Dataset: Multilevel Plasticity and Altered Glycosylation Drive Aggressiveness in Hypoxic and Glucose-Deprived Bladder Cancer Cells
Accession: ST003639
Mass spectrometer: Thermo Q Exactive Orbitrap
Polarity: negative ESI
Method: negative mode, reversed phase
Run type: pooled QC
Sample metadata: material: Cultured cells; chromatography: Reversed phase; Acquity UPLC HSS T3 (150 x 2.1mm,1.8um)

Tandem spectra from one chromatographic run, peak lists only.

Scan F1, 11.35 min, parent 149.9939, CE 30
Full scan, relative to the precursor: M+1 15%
High [>30%]: [65.013; 65.997; 106.004; 108.019]
Mid [10-30%]: [83.024; 90.009; 109.004; 130.992; 134.114; 136.016]

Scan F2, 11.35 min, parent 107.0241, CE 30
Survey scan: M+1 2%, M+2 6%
High [>30%]: [65.013; 107.024]
Low [<10%]: [87.941; 99.107]

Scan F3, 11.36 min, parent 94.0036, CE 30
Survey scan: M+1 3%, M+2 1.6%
High [>30%]: [66.008; 94.004]
Mid [10-30%]: [79.956]
Low [<10%]: [65.997]

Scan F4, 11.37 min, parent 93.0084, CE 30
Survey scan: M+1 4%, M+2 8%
High [>30%]: [65.013; 65.997; 93.008]

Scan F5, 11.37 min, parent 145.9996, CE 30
High [>30%]: [61.987]
Low [<10%]: [94.004]

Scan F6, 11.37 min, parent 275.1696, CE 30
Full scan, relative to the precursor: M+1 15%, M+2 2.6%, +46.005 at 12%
High [>30%]: [79.956; 275.170]
Mid [10-30%]: [119.988]
Low [<10%]: [80.964; 164.998; 165.010]

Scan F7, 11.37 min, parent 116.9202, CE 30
High [>30%]: [66.009; 99.925]
Mid [10-30%]: [90.009]
Low [<10%]: [100.925]

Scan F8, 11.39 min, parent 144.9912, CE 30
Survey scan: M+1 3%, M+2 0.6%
High [>30%]: [80.995]
Mid [10-30%]: [94.004; 115.920]
Low [<10%]: [62.988; 65.997; 66.009; 79.956; 80.964; 90.009; 116.921; 117.020; 118.015; 132.007; 144.991]

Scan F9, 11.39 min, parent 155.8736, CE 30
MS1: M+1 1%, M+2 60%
High [>30%]: [57.974; 155.874]
Mid [10-30%]: [77.006; 80.964; 85.003]
Low [<10%]: [66.009; 93.001; 96.959; 108.990; 112.133; 113.925; 123.933]

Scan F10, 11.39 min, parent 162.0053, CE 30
High [>30%]: [66.009; 115.920; 118.015]
Mid [10-30%]: [61.987]
Low [<10%]: [116.920; 118.992]

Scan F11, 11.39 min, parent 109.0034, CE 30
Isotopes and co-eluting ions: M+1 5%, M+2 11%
High [>30%]: [81.992; 99.925; 109.004]
Mid [10-30%]: [52.917; 65.013; 65.997; 66.009]

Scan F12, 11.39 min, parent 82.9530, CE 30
High [>30%]: [82.953]
Low [<10%]: [66.958]

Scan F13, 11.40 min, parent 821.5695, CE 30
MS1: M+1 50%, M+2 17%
High [>30%]: [61.987]
Low [<10%]: [88.879; 165.001; 281.250; 312.797; 471.787; 475.065]

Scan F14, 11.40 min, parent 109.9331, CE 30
High [>30%]: [66.008; 99.925]
Mid [10-30%]: [60.067; 65.997; 80.964]

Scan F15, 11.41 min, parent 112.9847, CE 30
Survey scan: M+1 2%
High [>30%]: [68.995]
Low [<10%]: [112.985]

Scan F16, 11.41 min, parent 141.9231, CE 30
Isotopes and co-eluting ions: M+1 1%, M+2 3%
High [>30%]: [99.925]
Mid [10-30%]: [109.933]
Low [<10%]: [100.925; 141.923]

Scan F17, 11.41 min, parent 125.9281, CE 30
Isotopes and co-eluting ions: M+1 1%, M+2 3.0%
High [>30%]: [125.928]
Low [<10%]: [55.079; 73.064; 95.951; 96.959]

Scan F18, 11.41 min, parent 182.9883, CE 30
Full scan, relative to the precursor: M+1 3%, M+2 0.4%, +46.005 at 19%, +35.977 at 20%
High [>30%]: [68.995; 112.985]

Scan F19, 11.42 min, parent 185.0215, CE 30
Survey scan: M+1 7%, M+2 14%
High [>30%]: [90.009]
Mid [10-30%]: [185.022]
Low [<10%]: [66.009; 118.015; 158.047]

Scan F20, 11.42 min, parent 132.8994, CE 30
High [>30%]: [68.994; 115.920; 132.899]
Mid [10-30%]: [90.009]
Low [<10%]: [65.997; 77.013; 96.925; 107.033; 112.985]

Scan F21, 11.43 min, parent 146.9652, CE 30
High [>30%]: [61.987]

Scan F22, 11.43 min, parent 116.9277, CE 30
High [>30%]: [66.009; 116.928]
Mid [10-30%]: [99.925]
Low [<10%]: [90.009; 100.925]

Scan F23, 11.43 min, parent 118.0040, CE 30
High [>30%]: [66.009]
Mid [10-30%]: [118.004]

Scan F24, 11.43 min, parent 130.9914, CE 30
High [>30%]: [61.987]
Low [<10%]: [65.997]

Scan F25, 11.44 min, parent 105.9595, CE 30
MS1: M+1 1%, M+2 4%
High [>30%]: [105.960]
Low [<10%]: [65.013; 77.921; 86.016]

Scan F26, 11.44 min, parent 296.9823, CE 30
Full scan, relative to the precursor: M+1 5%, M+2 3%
High [>30%]: [68.995; 112.985]
Low [<10%]: [181.054; 199.091; 270.160]

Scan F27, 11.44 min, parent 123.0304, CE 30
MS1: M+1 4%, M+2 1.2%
High [>30%]: [79.956; 96.019]
Mid [10-30%]: [64.006; 65.997; 94.980]
Low [<10%]: [50.059; 57.936]

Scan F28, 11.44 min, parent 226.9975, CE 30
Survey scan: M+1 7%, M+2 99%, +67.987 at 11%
High [>30%]: [226.998]
Mid [10-30%]: [61.987; 165.003]
Low [<10%]: [74.955; 87.071; 165.056]

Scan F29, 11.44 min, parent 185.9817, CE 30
High [>30%]: [90.009]
Mid [10-30%]: [66.009; 118.015; 165.003]
Low [<10%]: [58.029; 91.012; 99.853; 139.156; 185.982]

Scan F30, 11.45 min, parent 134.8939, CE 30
High [>30%]: [134.894]
Low [<10%]: [65.013; 80.964; 99.925]

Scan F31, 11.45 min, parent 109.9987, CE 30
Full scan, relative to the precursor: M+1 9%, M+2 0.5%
High [>30%]: [109.999]
Low [<10%]: [57.921; 64.005; 65.997; 66.009; 99.925; 99.931]

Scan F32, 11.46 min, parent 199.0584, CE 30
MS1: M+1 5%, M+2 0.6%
High [>30%]: [61.987]
Mid [10-30%]: [118.004]
Low [<10%]: [57.974; 65.997; 112.056; 149.193; 165.007]

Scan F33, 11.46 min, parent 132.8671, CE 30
High [>30%]: [68.995; 115.920; 132.867]
Mid [10-30%]: [65.997; 77.013; 90.009]
Low [<10%]: [54.964; 84.086; 112.985]

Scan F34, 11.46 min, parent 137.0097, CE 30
High [>30%]: [65.997; 66.008; 77.964; 99.925; 109.003; 109.999; 137.010]
Mid [10-30%]: [65.013; 70.993; 79.956; 80.964; 95.975; 97.858]

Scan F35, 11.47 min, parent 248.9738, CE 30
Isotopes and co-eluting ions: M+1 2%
High [>30%]: [248.974]
Low [<10%]: [164.954; 165.003; 165.210; 172.008]

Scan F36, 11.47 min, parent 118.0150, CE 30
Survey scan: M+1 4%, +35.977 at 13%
High [>30%]: [66.009; 118.015]

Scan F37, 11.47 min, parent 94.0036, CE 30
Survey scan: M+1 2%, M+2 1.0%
High [>30%]: [66.009; 94.004]
Mid [10-30%]: [67.001; 79.956]
Low [<10%]: [65.013; 65.997; 68.917]

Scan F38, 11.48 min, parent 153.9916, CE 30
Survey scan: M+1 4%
High [>30%]: [87.999; 153.992]
Mid [10-30%]: [85.003; 127.026]

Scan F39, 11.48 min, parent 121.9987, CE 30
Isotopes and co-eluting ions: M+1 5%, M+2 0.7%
High [>30%]: [61.987; 79.956; 96.019; 121.999]
Mid [10-30%]: [63.991; 64.006; 65.997; 97.082]

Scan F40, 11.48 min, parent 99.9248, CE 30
High [>30%]: [99.925]
Low [<10%]: [93.974]

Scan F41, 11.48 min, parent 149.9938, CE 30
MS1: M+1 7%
High [>30%]: [65.013; 65.997; 83.024; 106.004; 108.019; 121.981]
Mid [10-30%]: [80.964; 90.009; 109.004; 136.016]

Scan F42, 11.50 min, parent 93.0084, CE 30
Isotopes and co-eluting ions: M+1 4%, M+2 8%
High [>30%]: [65.013; 65.997; 93.008]

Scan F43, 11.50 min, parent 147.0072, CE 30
High [>30%]: [61.987]

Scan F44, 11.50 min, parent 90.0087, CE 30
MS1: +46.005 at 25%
High [>30%]: [90.009]
Low [<10%]: [53.895; 53.939; 61.998; 82.087]

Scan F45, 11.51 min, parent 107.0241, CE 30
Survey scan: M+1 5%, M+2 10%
High [>30%]: [65.013; 107.024]
Low [<10%]: [64.005; 74.971]

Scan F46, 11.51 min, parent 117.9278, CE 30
High [>30%]: [66.009]
Low [<10%]: [117.928]

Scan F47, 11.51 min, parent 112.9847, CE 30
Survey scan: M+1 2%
High [>30%]: [68.995]
Low [<10%]: [112.985]

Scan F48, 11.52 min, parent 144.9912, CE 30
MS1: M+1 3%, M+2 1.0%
High [>30%]: [80.995]
Mid [10-30%]: [65.997; 66.009; 94.004; 115.920; 144.991]
Low [<10%]: [62.987; 79.956; 80.964; 81.952; 90.009; 117.019; 118.015; 132.007]

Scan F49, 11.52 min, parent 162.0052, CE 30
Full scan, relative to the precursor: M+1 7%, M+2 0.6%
High [>30%]: [66.009; 115.920; 118.015]
Mid [10-30%]: [61.987; 118.992]
Low [<10%]: [116.920; 119.019]

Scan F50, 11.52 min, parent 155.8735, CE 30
High [>30%]: [57.974; 80.964; 155.874]
Mid [10-30%]: [77.006; 85.003]
Low [<10%]: [66.008; 79.956; 93.000; 96.959; 108.989; 113.925; 123.933; 153.055]

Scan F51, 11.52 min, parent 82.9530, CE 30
High [>30%]: [82.953]
Low [<10%]: [66.958]

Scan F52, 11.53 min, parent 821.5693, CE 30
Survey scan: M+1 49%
High [>30%]: [61.987]
Low [<10%]: [165.010; 281.250; 282.252; 314.337; 434.307; 562.811; 659.981; 788.040; 788.183]

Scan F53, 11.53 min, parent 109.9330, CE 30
High [>30%]: [65.997; 99.925]
Mid [10-30%]: [61.090; 66.008]

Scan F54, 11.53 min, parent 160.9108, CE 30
High [>30%]: [66.009; 115.920; 118.015]
Mid [10-30%]: [90.009; 160.911]
Low [<10%]: [116.920; 117.918; 125.900; 134.036; 134.047]

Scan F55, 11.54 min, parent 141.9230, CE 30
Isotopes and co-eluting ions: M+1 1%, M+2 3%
High [>30%]: [99.925]
Mid [10-30%]: [109.933]
Low [<10%]: [100.925; 141.923]

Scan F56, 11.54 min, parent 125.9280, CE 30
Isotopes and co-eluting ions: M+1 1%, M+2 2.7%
High [>30%]: [125.928]
Low [<10%]: [124.991; 125.899]

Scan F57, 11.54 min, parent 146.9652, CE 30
High [>30%]: [61.987]
Low [<10%]: [57.974]

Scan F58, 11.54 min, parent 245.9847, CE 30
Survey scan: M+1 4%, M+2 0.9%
High [>30%]: [61.987]

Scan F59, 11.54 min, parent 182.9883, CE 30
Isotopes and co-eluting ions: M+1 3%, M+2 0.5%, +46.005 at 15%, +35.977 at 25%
High [>30%]: [68.995; 112.985]

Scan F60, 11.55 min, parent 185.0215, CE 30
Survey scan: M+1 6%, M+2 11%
High [>30%]: [90.009]
Mid [10-30%]: [185.022]
Low [<10%]: [66.009]
